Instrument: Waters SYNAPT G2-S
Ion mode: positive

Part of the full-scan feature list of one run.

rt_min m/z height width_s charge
8.54 590.429 3.3e3 10 -
8.54 617.387 3.1e3 16 2
8.54 402.965 2.4e3 125 -
8.54 727.954 1.7e3 6 -
8.54 749.469 1.6e3 8 2
8.54 1042.643 1.3e3 15 -
8.54 1079.812 1.3e3 68 -
8.55 502.377 2.7e3 6 1
8.55 683.426 2.7e3 11 2
8.55 595.374 2.6e3 19 1
8.55 705.440 2.4e3 13 2
8.55 551.348 1.9e3 18 2
8.55 441.323 1.7e3 9 -
8.55 458.349 1.5e3 5 -
8.57 614.487 3.2e3 28 -
8.57 573.360 2.4e3 21 2
8.57 661.914 2.4e3 10 -
8.57 673.500 2.4e3 13 -
8.57 305.247 1.6e3 28 -
8.57 286.311 1.4e3 8 -
8.57 934.670 1.3e3 32 -
8.59 639.399 3.5e3 12 2
8.59 1128.687 2.2e3 15 1
8.59 1172.715 2.2e3 13 1
8.60 595.875 2.6e3 16 2
8.62 284.333 1.5e4 5 1
8.62 372.349 6.8e3 8 1
8.62 1084.662 3.8e3 15 1
8.62 242.249 1.6e3 41 -
8.64 283.264 1.7e4 36 -
8.64 996.608 5.0e3 14 1
8.64 1040.635 4.6e3 16 1
8.64 284.278 3.2e3 28 -
8.64 400.986 2.5e3 83 -
8.64 281.052 1.6e3 30 -
8.64 321.328 1.3e3 52 -
8.66 952.582 5.1e3 16 1
8.66 777.482 1.4e3 13 -
8.67 326.380 1.5e4 9 1
8.67 908.556 4.6e3 16 1
8.67 864.530 3.4e3 14 1
8.67 658.511 2.5e3 15 -
8.69 820.503 2.9e3 13 1
8.71 746.564 2.7e3 28 -
8.71 776.477 2.4e3 20 -
8.71 732.450 1.6e3 18 -
8.71 776.572 1.3e3 6 -
8.72 341.019 2.1e3 27 -
8.74 286.221 3.5e3 6 -
8.74 526.433 3.3e3 17 -
8.74 522.438 1.9e3 23 1
8.74 328.268 1.7e3 6 -
8.74 790.592 1.6e3 20 -
8.74 834.630 1.4e3 18 -
8.76 326.967 5.4e3 153 -
8.76 600.470 5.3e3 6 -
8.76 570.460 3.8e3 27 1
8.76 672.528 1.8e3 8 -
8.76 346.348 1.8e3 49 -
8.76 324.327 1.4e3 21 -
8.76 659.516 1.3e3 16 -
8.76 992.721 1.3e3 21 -
8.76 527.237 1.2e3 41 -
8.78 556.445 8.3e3 5 -
8.78 512.418 6.7e3 5 1
8.78 358.370 5.3e3 23 1
8.78 438.380 1.6e3 22 -
8.78 399.309 1.3e3 18 -
8.80 363.312 1.6e4 4 -
8.80 407.338 1.3e4 6 -
8.80 468.391 8.4e3 4 -
8.80 385.294 7.9e3 4 -
8.80 429.320 7.2e3 5 -
8.80 482.407 2.6e3 26 -
8.80 702.538 2.4e3 29 -
8.80 195.123 2.1e3 6 -
8.82 360.364 1.0e4 6 1
8.84 745.559 2.0e3 21 -
8.84 762.586 1.9e3 25 -
8.84 355.159 1.5e3 29 -
8.84 439.135 1.4e3 39 -
8.86 327.967 1.6e3 96 -
8.87 269.100 6.8e3 3 -
8.87 265.254 2.6e3 37 -
8.87 247.243 1.8e3 32 -
8.87 460.953 1.6e3 61 -
8.87 1080.807 1.5e3 40 -
8.89 276.233 2.0e3 40 -
8.89 730.554 1.5e3 18 -
8.91 282.280 1.0e4 22 -
8.91 369.385 6.4e3 13 1
8.91 256.264 5.5e3 18 1
8.91 1052.787 1.2e3 28 -
8.92 284.295 3.3e3 20 -
8.94 1038.786 3.6e3 63 -
8.94 185.118 1.4e3 33 -
8.96 964.767 1.4e3 10 -
8.98 525.256 1.6e3 48 -
8.99 592.434 1.6e3 35 -
8.99 599.446 1.5e3 18 -
9.01 360.363 3.5e4 6 1
9.01 318.317 3.4e3 55 -
9.01 613.488 2.6e3 22 -
9.01 693.421 2.3e3 28 1
9.01 942.693 1.2e3 8 -
9.04 241.181 2.0e3 40 -
9.04 615.475 1.4e3 9 -
9.06 534.971 1.2e3 41 -
9.08 421.353 3.9e3 4 1
9.08 443.336 2.5e3 3 -
9.08 414.323 1.9e3 4 -
9.08 1050.815 1.3e3 9 -
9.10 430.390 1.3e4 11 1
9.10 270.280 5.1e3 4 -
9.10 788.609 2.6e3 14 -
9.10 311.296 2.4e3 27 -
9.10 834.643 2.1e3 24 -
9.10 653.473 1.7e3 9 -
9.11 688.481 1.7e3 10 -
9.11 402.971 1.5e3 21 -
9.11 912.603 1.5e3 16 -
9.11 856.564 1.4e3 16 -
9.11 646.461 1.3e3 17 1
9.11 538.457 1.3e3 11 -
9.14 594.495 3.0e3 28 1
9.14 267.000 2.4e3 63 -
9.14 328.955 2.2e3 140 -
9.14 341.019 1.7e3 23 -
9.14 818.618 1.6e3 10 -
9.14 760.571 1.5e3 15 -
9.14 644.458 1.5e3 37 -
9.14 650.476 1.4e3 43 1
9.14 416.161 1.2e3 28 -
9.16 688.491 1.7e3 14 -
9.16 665.484 1.5e3 14 -
9.16 607.455 1.4e3 13 2
9.18 475.005 1.5e3 70 -
9.19 612.505 1.3e3 8 -
9.21 1039.788 2.0e3 69 -
9.21 371.102 2.0e3 12 -
9.21 385.114 1.7e3 20 -
9.23 400.379 9.5e3 17 1
9.23 505.208 4.7e3 26 1
9.23 355.071 3.6e3 10 -
9.23 428.374 1.4e3 9 -
9.23 848.633 1.4e3 18 -
9.23 701.504 1.2e3 10 -
9.24 312.363 3.5e3 8 1
9.24 744.552 1.7e3 17 -
9.24 907.702 1.4e3 33 -
9.26 1001.715 3.3e3 17 -
9.26 846.654 2.4e3 8 1
9.26 609.362 2.0e3 18 -
9.26 716.535 1.7e3 17 -
9.26 1052.790 1.5e3 20 -
9.26 759.536 1.4e3 13 -
9.28 535.253 1.3e4 28 1
9.28 415.159 3.0e3 29 -
9.28 575.246 1.9e3 25 1
9.28 656.514 1.6e3 17 -
9.28 684.551 1.5e3 43 1
9.28 693.453 1.4e3 15 -
9.28 591.220 1.4e3 13 -
9.28 678.440 1.3e3 17 -
9.30 628.501 3.1e3 3 -
9.30 1034.782 1.8e3 46 -
9.30 283.264 1.5e3 26 -
9.30 636.478 1.5e3 32 -
9.30 708.520 1.4e3 8 -
9.30 774.559 1.3e3 26 -
9.31 584.476 4.2e3 3 -
9.31 770.562 3.0e3 8 1
9.31 814.590 2.5e3 7 1
9.31 705.502 1.6e3 13 -
9.33 540.447 4.7e3 3 -
9.33 682.511 4.7e3 8 1
9.33 726.538 4.4e3 7 1
9.33 496.422 3.8e3 4 -
9.33 731.492 1.9e3 15 -
9.33 469.354 1.4e3 25 -
9.35 391.343 9.2e3 6 -
9.35 435.368 4.5e3 4 -
9.35 413.325 4.0e3 4 -
9.35 638.484 2.8e3 8 1
9.35 555.390 2.2e3 5 -
9.35 687.467 1.9e3 7 -
9.35 747.473 1.7e3 8 -
9.35 688.481 1.6e3 7 -
9.35 659.416 1.5e3 9 -
9.35 594.458 1.5e3 7 -
9.35 309.280 1.5e3 9 -
9.35 840.624 1.2e3 15 -
9.35 679.443 1.2e3 52 -
9.36 599.415 2.9e3 7 -
9.36 906.700 2.9e3 30 -
9.36 643.441 2.8e3 5 -
9.36 621.456 2.3e3 12 -
9.36 577.428 1.8e3 4 -
9.36 615.389 1.3e3 4 -
9.38 677.431 2.0e3 36 -
